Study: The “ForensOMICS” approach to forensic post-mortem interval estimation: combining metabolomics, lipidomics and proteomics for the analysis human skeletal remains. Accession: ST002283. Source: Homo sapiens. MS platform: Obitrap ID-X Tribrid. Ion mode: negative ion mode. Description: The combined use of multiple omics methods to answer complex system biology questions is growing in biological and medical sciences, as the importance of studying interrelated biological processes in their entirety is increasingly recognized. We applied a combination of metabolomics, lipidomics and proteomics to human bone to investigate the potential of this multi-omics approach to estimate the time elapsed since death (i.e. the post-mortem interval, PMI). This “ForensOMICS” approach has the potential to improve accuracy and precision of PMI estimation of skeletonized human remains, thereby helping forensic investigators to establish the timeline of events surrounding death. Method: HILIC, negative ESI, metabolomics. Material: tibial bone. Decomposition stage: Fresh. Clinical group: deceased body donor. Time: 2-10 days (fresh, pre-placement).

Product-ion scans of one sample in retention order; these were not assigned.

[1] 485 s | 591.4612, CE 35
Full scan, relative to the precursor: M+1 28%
1) 76.8716|789
2) 107.0538|999
3) 176.9714|816
4) 467.6662|778
5) 508.4566|877
6) 530.8451|878
7) 533.6734|833
8) 553.7288|820

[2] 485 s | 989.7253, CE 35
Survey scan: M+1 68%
1) 98.9142|24
2) 112.9849|62
3) 122.0291|31
4) 169.1969|40
5) 273.1354|46
6) 277.2664|47
7) 279.2325|60
8) 281.2469|999
9) 291.1946|110
10) 293.0770|53
11) 293.2105|519
12) 295.2263|172
13) 309.2058|125
14) 426.1483|62
15) 498.7312|56
16) 636.4737|52
17) 639.5097|51
18) 769.1730|58
19) 816.9898|59
20) 832.9483|59

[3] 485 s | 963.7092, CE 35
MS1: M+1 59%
1) 151.1342|85
2) 154.8844|111
3) 176.9275|111
4) 244.7585|118
5) 253.2159|145
6) 255.2317|999
7) 273.8981|106
8) 277.2158|189
9) 281.2468|288
10) 283.2630|101
11) 291.1947|165
12) 293.2106|437
13) 295.2258|237
14) 306.1396|98
15) 309.2051|194
16) 424.8377|108
17) 553.3317|113
18) 597.1665|109
19) 629.1406|114
20) 846.9384|132

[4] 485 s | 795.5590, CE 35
1) 109.0651|10
2) 111.0807|410
3) 125.0962|28
4) 173.0808|113
5) 229.1068|59
6) 247.1170|89
7) 255.0421|10
8) 255.2313|280
9) 267.7434|11
10) 281.2469|265
11) 485.3464|252
12) 486.4529|10
13) 511.3617|246
14) 537.0441|11
15) 574.1253|11
16) 749.5905|999

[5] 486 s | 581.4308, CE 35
1) 107.0253|495
2) 123.9139|539
3) 168.2184|550
4) 180.0282|521
5) 199.7820|508
6) 210.9034|564
7) 349.0434|559
8) 403.2686|684
9) 535.5198|999

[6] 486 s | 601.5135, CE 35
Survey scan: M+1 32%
1) 107.0031|999
2) 157.1067|805
3) 160.8927|989
4) 163.8490|766
5) 172.8276|826
6) 295.0837|813
7) 303.9694|711
8) 326.3333|774
9) 352.7519|922
10) 430.1466|929

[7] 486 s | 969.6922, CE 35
1) 104.9956|238
2) 119.9387|229
3) 123.1560|260
4) 145.0095|242
5) 205.7896|361
6) 279.2315|478
7) 281.2473|999
8) 318.7140|337
9) 361.1917|301
10) 395.0695|337
11) 478.5151|351
12) 905.6827|395

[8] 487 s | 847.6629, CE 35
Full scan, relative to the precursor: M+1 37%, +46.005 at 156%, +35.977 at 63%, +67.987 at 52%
1) 89.9958|67
2) 96.9594|87
3) 126.9106|106
4) 149.0178|122
5) 158.8474|139
6) 181.1225|167
7) 245.7710|144
8) 260.1199|138
9) 272.9785|148
10) 281.2468|428
11) 283.2628|269
12) 333.7047|156
13) 438.2713|170
14) 444.3547|158
15) 454.9715|162
16) 627.5180|254
17) 647.1841|139
18) 727.7121|166
19) 801.6235|519
20) 807.9902|163
21) 829.9828|144
22) 847.6634|999

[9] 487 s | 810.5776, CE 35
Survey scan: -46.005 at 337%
1) 96.9781|195
2) 106.9824|205
3) 147.1287|315
4) 169.1732|281
5) 191.8590|354
6) 220.2265|320
7) 281.3163|416
8) 348.9994|385
9) 502.1932|412
10) 503.6785|380
11) 764.6042|999

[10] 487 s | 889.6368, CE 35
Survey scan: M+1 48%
1) 134.9045|506
2) 164.1058|644
3) 195.0118|732
4) 216.1857|688
5) 265.7212|662
6) 268.2126|765
7) 326.8210|704
8) 443.8710|860
9) 845.6079|999

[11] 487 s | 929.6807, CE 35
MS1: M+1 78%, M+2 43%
1) 103.9165|484
2) 106.9886|656
3) 117.9101|649
4) 142.1394|750
5) 146.8159|770
6) 196.8227|820
7) 211.0637|838
8) 313.9496|992
9) 319.2220|892
10) 549.6752|986
11) 733.1611|999

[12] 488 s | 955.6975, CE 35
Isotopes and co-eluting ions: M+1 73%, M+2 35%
1) 101.0695|87
2) 111.1342|95
3) 192.2312|128
4) 245.8116|125
5) 402.9730|145
6) 777.5467|329
7) 819.5824|442
8) 900.4696|152
9) 909.6452|999
10) 937.7770|148

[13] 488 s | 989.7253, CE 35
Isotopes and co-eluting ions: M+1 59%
1) 101.9058|57
2) 124.8673|64
3) 128.0923|73
4) 130.8974|58
5) 186.0102|95
6) 242.2968|82
7) 279.2317|120
8) 281.2471|999
9) 291.1949|97
10) 292.0687|78
11) 293.2109|387
12) 295.2275|114
13) 303.0347|79
14) 309.2049|109
15) 513.1979|99

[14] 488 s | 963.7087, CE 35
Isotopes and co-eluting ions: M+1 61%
1) 101.8792|113
2) 104.1108|94
3) 107.0072|126
4) 109.9133|108
5) 116.8365|111
6) 118.1191|109
7) 155.8630|134
8) 179.9719|140
9) 182.0531|184
10) 255.2316|999
11) 277.2155|180
12) 281.2467|406
13) 293.2107|397
14) 338.1786|168
15) 364.9697|205
16) 420.2909|180
17) 423.0377|180
18) 641.6501|193
19) 770.3967|199
20) 812.4919|217

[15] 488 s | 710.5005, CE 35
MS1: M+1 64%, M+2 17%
1) 100.9337|999
2) 115.9209|505
3) 158.9757|798
4) 314.1288|145
5) 336.1678|137
6) 407.3296|133
7) 547.9399|140

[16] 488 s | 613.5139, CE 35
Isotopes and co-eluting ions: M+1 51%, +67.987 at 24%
1) 80.4666|252
2) 123.3214|215
3) 147.2676|217
4) 147.2857|305
5) 147.2955|372
6) 147.3040|488
7) 147.3142|999
8) 147.3241|390
9) 147.3333|248
10) 147.3417|258
11) 173.4012|801
12) 173.4108|879
13) 188.7708|268
14) 228.6169|231

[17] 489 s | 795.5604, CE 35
1) 109.0652|11
2) 111.0807|434
3) 125.1033|11
4) 126.0224|11
5) 169.1470|12
6) 173.0807|156
7) 177.8080|14
8) 227.8169|13
9) 229.1065|75
10) 247.1172|118
11) 255.2312|269
12) 281.2468|283
13) 316.9281|13
14) 348.3120|14
15) 485.3459|230
16) 511.3616|242
17) 749.5905|999

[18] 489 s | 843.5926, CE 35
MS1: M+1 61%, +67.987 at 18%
1) 100.9329|672
2) 111.0808|530
3) 115.9201|379
4) 122.8841|380
5) 158.9743|583
6) 178.9750|416
7) 180.9060|397
8) 198.0710|421
9) 209.9728|475
10) 231.2353|410
11) 249.0616|430
12) 281.2469|999
13) 282.2505|625
14) 422.4435|399
15) 466.0675|524
16) 469.2283|499
17) 550.3173|530
18) 591.4548|477
19) 776.6055|793

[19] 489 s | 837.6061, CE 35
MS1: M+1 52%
1) 103.0529|89
2) 106.0424|119
3) 131.8499|125
4) 138.1827|118
5) 203.2110|142
6) 255.2315|265
7) 281.2468|216
8) 308.9207|196
9) 327.3795|165
10) 333.6889|223
11) 341.2355|150
12) 348.7677|191
13) 524.6864|175
14) 596.8182|201
15) 688.1984|160
16) 699.5573|240
17) 701.5601|999
18) 791.6121|737

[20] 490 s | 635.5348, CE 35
1) 84.0084|999
2) 84.0754|523
3) 117.0746|611
4) 139.8704|639
5) 159.0343|604
6) 256.2715|514
7) 461.0634|679
8) 503.3997|661
9) 531.3379|608
10) 588.8481|569
11) 593.8428|605

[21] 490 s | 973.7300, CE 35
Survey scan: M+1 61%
1) 280.1367|168
2) 281.2468|999
3) 293.2103|380
4) 295.2265|320
5) 329.2960|134
6) 330.3722|166
7) 466.3958|150
8) 555.4112|144
9) 595.3115|166
10) 604.1037|160
11) 608.3132|148
12) 654.4408|142
13) 777.5453|205
14) 794.5594|195
15) 795.5571|503
16) 890.7704|152
17) 905.5627|595
18) 905.6892|208

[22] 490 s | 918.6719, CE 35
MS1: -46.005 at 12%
1) 107.1374|401
2) 163.9626|360
3) 166.9012|399
4) 174.1959|385
5) 186.8257|394
6) 226.9573|415
7) 255.2319|510
8) 259.2982|527
9) 266.0580|438
10) 271.9540|460
11) 326.3354|469
12) 336.9978|475
13) 465.8788|451
14) 528.8799|442
15) 534.2978|482
16) 566.6252|455
17) 645.4554|580
18) 718.3488|462
19) 762.2291|570
20) 854.6583|999

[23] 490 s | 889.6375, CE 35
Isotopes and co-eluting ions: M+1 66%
1) 97.0869|465
2) 104.0895|474
3) 107.1094|537
4) 115.0474|543
5) 120.0214|490
6) 124.9404|608
7) 131.1598|599
8) 271.9351|845
9) 281.2466|999
10) 301.1678|837
11) 302.1769|873
12) 314.8756|794
13) 382.7748|832
14) 799.4092|981

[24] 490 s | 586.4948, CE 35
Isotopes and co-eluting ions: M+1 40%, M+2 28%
1) 94.9040|674
2) 139.8220|609
3) 193.1867|665
4) 300.1918|651
5) 427.6863|721
6) 480.2939|994
7) 540.3524|999

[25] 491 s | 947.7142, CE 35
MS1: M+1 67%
1) 116.9249|261
2) 181.8853|331
3) 224.9660|315
4) 255.2309|999
5) 281.2468|378
6) 289.7381|343
7) 293.2109|504
8) 295.2251|494
9) 402.6557|378
10) 550.5997|424
11) 604.2100|403
12) 612.0674|370
13) 691.6252|482
14) 947.7073|429

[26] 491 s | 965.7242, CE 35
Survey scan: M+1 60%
1) 112.0624|93
2) 119.0902|107
3) 120.0113|80
4) 126.9421|99
5) 142.9465|100
6) 253.2163|188
7) 255.2313|999
8) 281.2463|425
9) 293.2104|452
10) 295.2261|426
11) 512.6634|132
12) 586.4374|133
13) 638.3128|140
14) 653.2390|141
15) 727.3756|129
16) 867.9971|148

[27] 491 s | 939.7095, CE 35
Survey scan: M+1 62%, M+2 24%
1) 96.0720|126
2) 107.1434|128
3) 123.9417|147
4) 128.8667|136
5) 129.0696|140
6) 156.0849|178
7) 191.1778|173
8) 238.8301|191
9) 255.2313|999
10) 256.0073|207
11) 267.1940|215
12) 279.2315|204
13) 281.2461|258
14) 298.0777|203
15) 631.1932|223
16) 709.0425|228
17) 761.4149|323
18) 884.5617|255
19) 893.6243|280

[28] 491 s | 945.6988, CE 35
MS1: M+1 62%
1) 117.9202|344
2) 125.8885|345
3) 184.9238|353
4) 187.9799|451
5) 253.2155|899
6) 255.2310|816
7) 281.2469|999
8) 283.3254|433
9) 345.9056|593
10) 529.2388|522
11) 780.0842|510

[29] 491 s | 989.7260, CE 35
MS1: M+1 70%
1) 101.0745|85
2) 102.9985|86
3) 137.8615|118
4) 215.7936|137
5) 229.8210|134
6) 243.9032|133
7) 255.2322|143
8) 281.2472|999
9) 291.1948|159
10) 293.2106|390
11) 295.2260|283
12) 330.8091|138
13) 357.2686|178
14) 869.3561|153
15) 943.6815|236
16) 943.7847|194

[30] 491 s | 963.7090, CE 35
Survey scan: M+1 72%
1) 107.0965|171
2) 119.9712|155
3) 219.2782|256
4) 255.2317|938
5) 267.7228|268
6) 281.2470|809
7) 293.2104|524
8) 309.2056|250
9) 706.1414|309
10) 917.6731|999
